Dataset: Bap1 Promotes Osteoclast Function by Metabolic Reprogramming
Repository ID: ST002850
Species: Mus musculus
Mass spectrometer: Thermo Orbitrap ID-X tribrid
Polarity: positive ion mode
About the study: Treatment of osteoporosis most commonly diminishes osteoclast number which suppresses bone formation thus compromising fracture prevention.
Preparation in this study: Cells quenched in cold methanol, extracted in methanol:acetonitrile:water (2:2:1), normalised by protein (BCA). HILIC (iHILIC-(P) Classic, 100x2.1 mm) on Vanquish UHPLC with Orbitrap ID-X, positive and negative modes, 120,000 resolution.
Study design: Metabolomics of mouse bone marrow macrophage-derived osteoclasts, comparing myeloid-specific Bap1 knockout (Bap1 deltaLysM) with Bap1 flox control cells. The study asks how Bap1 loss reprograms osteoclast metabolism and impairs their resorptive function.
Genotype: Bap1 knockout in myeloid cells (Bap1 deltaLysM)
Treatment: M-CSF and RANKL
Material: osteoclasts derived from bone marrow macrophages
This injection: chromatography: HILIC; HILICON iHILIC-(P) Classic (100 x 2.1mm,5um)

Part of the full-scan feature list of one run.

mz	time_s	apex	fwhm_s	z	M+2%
173.479	515	3.9e4	11	-	-
655.104	515	7.1e3	9	-	-
104.425	515	4.1e3	11	-	-
550.881	517	3.4e4	112	-	-
394.891	517	2.1e4	114	-	-
104.114	517	1.9e4	13	-	-
704.863	517	1.6e4	21	-	-
205.155	517	1.6e4	13	-	-
104.099	517	1.4e4	19	-	-
147.076	517	1.4e4	15	-	-
572.851	517	7.3e3	43	-	-
100.024	517	6.9e3	34	-	-
104.132	517	6.0e3	11	-	-
104.128	517	5.7e3	11	-	-
119.060	517	5.2e3	30	-	-
193.998	519	3.7e4	206	-	-
239.967	519	2.9e4	135	-	-
98.984	519	1.4e4	72	-	-
299.004	519	9.7e3	23	-	-
212.128	519	7.6e3	88	-	-
136.112	519	5.7e3	190	-	-
211.133	519	5.6e3	40	-	-
219.994	519	4.7e3	19	-	-
76.039	519	3.4e3	17	-	-
483.992	521	7.3e3	8	-	-
141.051	523	8.9e3	180	-	-
476.278	523	6.6e3	11	-	-
125.090	523	5.3e3	99	-	-
253.964	525	6.8e3	30	-	-
171.149	525	5.5e3	69	-	-
257.150	525	4.7e3	88	-	-
311.185	525	4.2e3	23	-	-
313.176	525	3.4e3	17	-	-
150.077	525	3.1e3	13	-	-
102.128	527	1.3e5	55	-	-
265.112	527	9.3e4	17	1	-
604.385	527	6.5e4	8	-	-
158.961	527	3.5e4	201	-	-
574.827	527	1.6e4	109	-	-
374.905	527	1.5e4	93	-	-
